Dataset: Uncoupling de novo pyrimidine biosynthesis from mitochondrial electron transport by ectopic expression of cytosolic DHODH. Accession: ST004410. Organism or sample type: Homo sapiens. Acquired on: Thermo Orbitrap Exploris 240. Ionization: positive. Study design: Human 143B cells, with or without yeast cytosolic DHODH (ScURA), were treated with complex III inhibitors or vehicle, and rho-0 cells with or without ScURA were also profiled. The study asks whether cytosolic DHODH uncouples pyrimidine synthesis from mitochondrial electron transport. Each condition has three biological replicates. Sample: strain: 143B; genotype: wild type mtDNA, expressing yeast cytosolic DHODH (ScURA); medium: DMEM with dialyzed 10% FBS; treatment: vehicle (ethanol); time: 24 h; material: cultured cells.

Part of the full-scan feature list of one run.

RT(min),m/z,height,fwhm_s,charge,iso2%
1.43,312.183,1.2e5,22,-,-
1.44,163.075,1.0e6,12,-,-
1.44,239.128,9.0e5,12,-,-
1.44,228.196,8.2e5,14,-,-
1.44,309.127,4.3e5,8,-,-
1.44,476.307,3.4e5,12,-,-
1.44,211.169,3.3e5,12,-,-
1.44,198.185,2.8e5,11,-,-
1.44,107.070,2.8e5,11,-,-
1.44,546.355,2.5e5,21,-,-
1.44,213.112,2.4e5,14,-,-
1.44,131.107,2.3e5,10,-,-
1.44,73.065,2.2e5,12,-,-
1.44,289.248,2.1e5,7,-,-
1.44,240.196,2.1e5,12,-,-
1.44,242.175,1.9e5,14,-,-
1.44,241.143,1.9e5,14,-,-
1.44,493.377,1.6e5,16,-,-
1.44,193.159,1.5e5,10,-,-
1.44,218.154,1.5e5,7,-,-
1.44,219.174,1.2e5,11,-,-
1.46,227.164,7.7e5,9,-,-
1.46,245.186,7.3e5,7,-,-
1.46,172.170,6.2e5,12,-,-
1.46,482.360,5.3e5,17,1,-
1.46,358.222,5.0e5,13,-,-
1.46,544.339,4.2e5,20,-,-
1.46,432.280,3.9e5,11,-,-
1.46,169.086,3.4e5,11,-,-
1.46,217.107,3.2e5,13,-,-
1.46,183.138,2.5e5,13,-,-
1.46,193.122,2.3e5,14,-,-
1.46,230.139,2.3e5,13,-,-
1.46,207.138,2.2e5,16,-,-
1.46,438.298,2.2e5,17,-,-
1.46,373.062,2.1e5,7,-,-
1.46,227.128,2.1e5,13,-,-
1.46,299.277,1.7e5,19,-,-
1.46,212.201,1.6e5,12,-,-
1.46,290.160,1.4e5,12,-,-
1.46,269.138,1.3e5,9,-,-
1.46,274.165,1.3e5,8,-,-
1.46,335.279,1.3e5,18,-,-
1.46,336.202,1.2e5,6,-,-
1.46,171.138,1.0e5,13,-,-
1.47,388.254,6.5e5,8,-,-
1.47,186.149,4.2e5,9,-,-
1.47,211.133,3.9e5,14,-,-
1.47,169.122,3.6e5,13,-,-
1.47,228.159,3.4e5,12,-,-
1.47,371.327,3.2e5,13,-,-
1.47,411.358,2.7e5,14,-,-
1.47,251.200,2.4e5,20,-,-
1.47,123.117,2.4e5,11,-,-
1.47,235.169,2.3e5,18,-,-
1.47,123.080,2.1e5,14,-,-
1.47,468.309,2.0e5,10,-,-
1.47,253.143,1.8e5,16,-,-
1.47,256.154,1.7e5,12,-,-
1.47,216.196,1.7e5,7,-,-
1.47,95.086,1.5e5,12,-,-
1.47,127.112,1.4e5,7,-,-
1.47,220.133,1.4e5,10,-,-
1.47,107.086,1.4e5,10,-,-
1.47,336.181,1.3e5,7,-,-
1.47,283.283,1.2e5,7,-,-
1.47,237.112,1.2e5,13,-,-
1.47,262.165,1.1e5,10,-,-
1.47,111.080,1.1e5,7,-,-
1.47,125.096,1.1e5,8,-,-
1.47,99.044,1.1e5,8,-,-
1.47,250.180,9.8e4,6,-,-
1.49,230.248,3.5e5,8,-,-
1.49,171.102,3.5e5,14,-,-
1.49,197.117,3.1e5,13,-,-
1.49,97.065,2.0e5,13,-,-
1.49,518.322,1.8e5,12,-,-
1.49,191.143,1.7e5,13,-,-
1.49,168.138,1.5e5,8,-,-
1.49,288.290,1.4e5,13,-,-
1.49,288.181,1.2e5,7,-,-
1.49,151.112,1.2e5,11,-,-
1.49,254.175,1.1e5,7,-,-
1.49,204.138,1.1e5,7,-,-
1.49,419.240,9.9e4,14,-,-
1.51,183.102,7.8e5,9,-,-
1.51,179.128,5.2e5,7,-,-
1.51,155.107,4.4e5,8,-,-
1.51,272.258,3.2e5,19,-,-
1.51,184.170,2.6e5,7,-,-
1.51,245.201,2.2e5,21,-,-
1.51,117.091,2.1e5,13,-,-
1.51,177.127,1.8e5,15,-,-
1.51,149.096,1.7e5,8,-,-
1.51,195.102,1.6e5,12,-,-
1.51,194.154,1.5e5,6,-,-
1.51,238.144,1.5e5,9,-,-
1.51,265.155,1.4e5,6,-,-
1.51,257.222,1.4e5,7,-,-
1.51,243.207,1.4e5,4,-,-
